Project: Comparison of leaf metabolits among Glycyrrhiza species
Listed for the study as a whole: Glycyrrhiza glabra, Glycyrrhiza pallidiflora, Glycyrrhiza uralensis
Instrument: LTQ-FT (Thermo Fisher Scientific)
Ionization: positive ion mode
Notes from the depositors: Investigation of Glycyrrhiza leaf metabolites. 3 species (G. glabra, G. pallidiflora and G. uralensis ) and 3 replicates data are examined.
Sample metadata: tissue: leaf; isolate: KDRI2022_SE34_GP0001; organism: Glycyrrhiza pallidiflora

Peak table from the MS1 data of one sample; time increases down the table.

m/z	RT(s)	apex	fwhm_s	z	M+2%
271.188	1550	2.6e4	12	-	-
235.181	1553	1.0e5	8	-	-
410.186	1553	2.9e4	7	-	-
508.239	1553	2.6e4	14	-	-
460.204	1555	5.1e4	12	1	-
391.195	1555	4.8e4	8	-	-
465.159	1555	4.3e4	13	1	-
705.237	1555	3.9e4	10	-	-
460.213	1555	3.7e4	10	-	-
700.282	1555	2.8e4	9	1	-
851.369	1556	4.4e4	9	1	-
627.267	1556	4.3e4	8	-	-
465.180	1556	2.5e4	9	-	-
855.363	1556	2.4e4	9	-	-
601.270	1556	2.4e4	11	-	-
404.224	1556	2.2e4	14	-	-
846.413	1556	1.9e4	11	-	-
790.423	1558	5.9e4	7	-	-
406.175	1558	3.6e4	4	2	-
850.408	1558	2.7e4	9	-	-
388.203	1558	2.3e4	10	-	-
799.331	1558	2.3e4	7	-	-
799.358	1558	2.0e4	7	-	-
381.036	1558	1.9e4	66	-	-
625.176	1558	1.8e4	10	-	-
659.252	1558	1.8e4	9	-	-
409.172	1559	6.5e4	11	1	-
794.419	1559	5.9e4	9	1	-
773.396	1559	4.4e4	9	1	-
777.391	1559	4.3e4	7	1	-
599.272	1559	3.4e4	9	2	-
795.335	1559	3.2e4	11	1	-
803.368	1559	2.9e4	9	-	-
593.332	1559	2.7e4	9	-	-
798.413	1559	2.5e4	7	1	-
391.186	1559	2.4e4	9	-	-
727.209	1559	1.9e4	9	-	-
794.404	1559	1.9e4	7	-	-
643.357	1559	1.8e4	9	-	-
387.197	1561	5.1e4	11	-	-
404.217	1561	4.2e4	12	1	-
387.207	1561	3.5e4	11	1	-
597.267	1561	3.4e4	7	-	-
413.167	1561	3.1e4	11	-	-
408.212	1561	3.1e4	12	-	-
786.372	1561	3.0e4	7	-	-
413.174	1561	2.8e4	9	-	-
995.476	1561	2.8e4	11	1	-
790.366	1561	2.5e4	9	-	-
254.104	1561	2.3e4	7	-	-
794.377	1561	2.0e4	14	-	-
1123.679	1562	9.1e4	41	1	33
786.413	1562	8.5e4	11	1	-
309.998	1562	4.9e4	34	-	-
795.363	1562	4.3e4	14	-	-
791.327	1562	3.8e4	9	1	-
401.221	1562	3.1e4	6	-	-
595.262	1564	3.6e4	10	-	-
791.354	1564	3.1e4	9	-	-
404.170	1564	2.5e4	11	-	-
859.301	1564	2.5e4	12	-	-
589.322	1564	2.3e4	9	-	-
716.368	1564	1.8e4	8	-	-
535.145	1564	1.8e4	20	-	-
459.184	1565	8.9e4	13	1	-
454.229	1565	8.8e4	13	1	-
405.162	1565	5.2e4	10	-	-
389.215	1565	5.0e4	11	-	-
400.207	1565	4.7e4	11	1	-
330.174	1565	4.5e4	12	-	-
787.317	1565	3.9e4	10	1	-
405.169	1565	3.8e4	12	-	-
565.134	1565	3.4e4	14	-	-
289.070	1565	3.1e4	7	-	-
411.196	1565	2.8e4	17	-	-
383.191	1565	2.8e4	8	-	-
782.362	1565	2.7e4	10	-	-
854.345	1565	2.3e4	16	-	-
252.099	1565	1.9e4	8	-	-
400.215	1567	3.7e4	17	-	-
406.177	1567	3.2e4	11	-	-
402.165	1567	3.0e4	8	-	-
400.223	1567	2.0e4	10	-	-
482.260	1567	1.9e4	10	-	-
850.335	1569	9.4e4	11	1	-
289.071	1569	4.8e4	6	-	-
793.384	1569	4.6e4	10	1	-
855.272	1569	2.9e4	9	-	-
855.243	1569	2.7e4	11	-	-
583.166	1569	2.4e4	8	-	-
850.317	1569	2.0e4	10	-	-
436.131	1569	1.9e4	8	-	-
401.108	1569	1.8e4	17	-	-
923.223	1571	6.3e4	10	1	-
451.110	1571	5.3e4	12	1	-
697.162	1571	4.7e4	12	1	-
918.268	1571	4.1e4	9	1	-
901.241	1571	2.2e4	8	-	-
1059.398	1571	2.1e4	14	-	-
861.317	1573	5.3e4	11	1	-
389.207	1573	5.2e4	13	1	-
553.156	1573	5.0e4	39	-	-
856.362	1573	4.0e4	13	1	-
473.091	1573	3.3e4	14	1	-
411.188	1573	3.0e4	16	-	-
799.410	1573	2.5e4	11	-	-
286.065	1573	2.1e4	9	-	-
399.163	1573	2.1e4	9	-	-
394.208	1573	2.0e4	11	-	-
795.197	1575	4.3e4	10	1	-
377.042	1575	4.1e4	8	-	-
773.175	1575	3.4e4	10	1	-
371.207	1577	4.9e4	11	-	-
773.201	1577	3.4e4	8	1	-
406.244	1577	2.0e4	11	-	-
627.156	1580	3.3e4	12	-	-
473.170	1580	2.2e4	11	-	-
575.137	1581	2.3e4	30	-	-
330.174	1583	5.2e4	8	1	-
793.202	1583	2.8e4	14	1	-
271.188	1583	2.7e4	25	-	-
810.874	1583	2.3e4	77	2	-
423.090	1583	2.1e4	16	-	-
788.247	1585	2.6e4	17	1	-
379.039	1588	3.0e4	80	-	-
373.221	1588	2.1e4	6	-	-
380.032	1590	5.7e4	10	1	-
810.902	1590	3.3e4	59	-	-
411.162	1592	2.7e4	7	-	-
475.186	1592	2.0e4	11	-	-
373.222	1594	9.6e4	10	1	-
413.203	1594	5.3e4	10	1	-
413.210	1594	3.7e4	10	-	-
408.248	1594	2.6e4	11	1	-
373.213	1594	2.2e4	8	-	-
781.459	1594	2.0e4	7	-	-
406.207	1595	6.1e4	6	1	-
727.209	1595	2.4e4	8	1	-
391.222	1595	2.1e4	11	-	-
624.287	1595	2.0e4	13	-	-
411.163	1596	7.8e4	10	1	-
380.032	1596	5.8e4	7	-	-
791.205	1596	2.1e4	11	-	-
391.230	1596	1.9e4	14	-	-
977.364	1596	1.8e4	6	-	-
235.181	1598	8.5e4	6	-	-
565.166	1598	5.5e4	11	1	72
377.042	1598	4.8e4	8	1	-
282.572	1599	4.8e4	13	-	-
393.079	1599	2.2e4	7	-	-
282.572	1601	5.3e4	7	-	-
282.578	1601	4.2e4	8	-	-
388.124	1601	2.2e4	11	-	-
282.581	1601	2.2e4	8	-	-
727.172	1602	4.5e4	10	1	-
487.144	1602	3.3e4	6	-	-
855.197	1604	2.5e4	9	-	-
581.150	1605	2.2e4	16	-	-
380.032	1606	6.3e4	10	-	-
843.221	1608	3.5e4	10	1	-
509.127	1608	2.6e4	11	-	-
308.001	1610	6.7e4	71	1	-
867.198	1610	5.8e4	21	1	13
867.165	1610	5.5e4	20	1	13
579.150	1610	4.6e4	15	1	-
378.025	1610	4.1e4	162	-	-
773.215	1610	3.6e4	8	1	-
889.197	1610	3.4e4	20	1	-
1156.281	1611	4.2e4	24	-	-
469.117	1613	3.8e4	11	1	-
464.162	1613	2.7e4	11	-	-
577.189	1613	2.1e4	10	-	-
572.234	1615	1.9e4	12	-	-
345.116	1616	5.4e4	13	-	-
340.160	1617	3.5e4	15	-	-
859.215	1619	2.5e4	13	-	-
1155.277	1622	7.0e4	24	-	-
811.419	1623	4.7e4	72	-	-
581.150	1623	3.4e4	8	1	-
271.188	1623	3.0e4	40	1	-
379.039	1623	2.9e4	14	-	-
492.192	1623	2.2e4	13	-	-
554.317	1624	2.7e4	8	1	-
403.158	1624	2.3e4	8	-	-
559.273	1626	3.7e4	10	-	-
721.196	1626	2.1e4	7	-	-
235.181	1627	9.8e4	6	-	-
716.240	1627	2.1e4	10	-	-
439.158	1629	1.9e4	10	-	-
434.202	1630	2.8e4	7	-	-
309.998	1631	5.0e4	26	-	-
584.106	1631	2.4e4	7	-	-
1174.433	1631	2.2e4	11	-	-
1130.223	1633	5.3e4	15	-	-
1129.272	1633	5.2e4	18	1	23
867.207	1633	4.2e4	15	-	-
377.042	1633	4.0e4	11	-	-
565.184	1633	2.2e4	5	-	-
1431.354	1633	2.2e4	12	-	-
359.756	1633	2.0e4	21	-	-
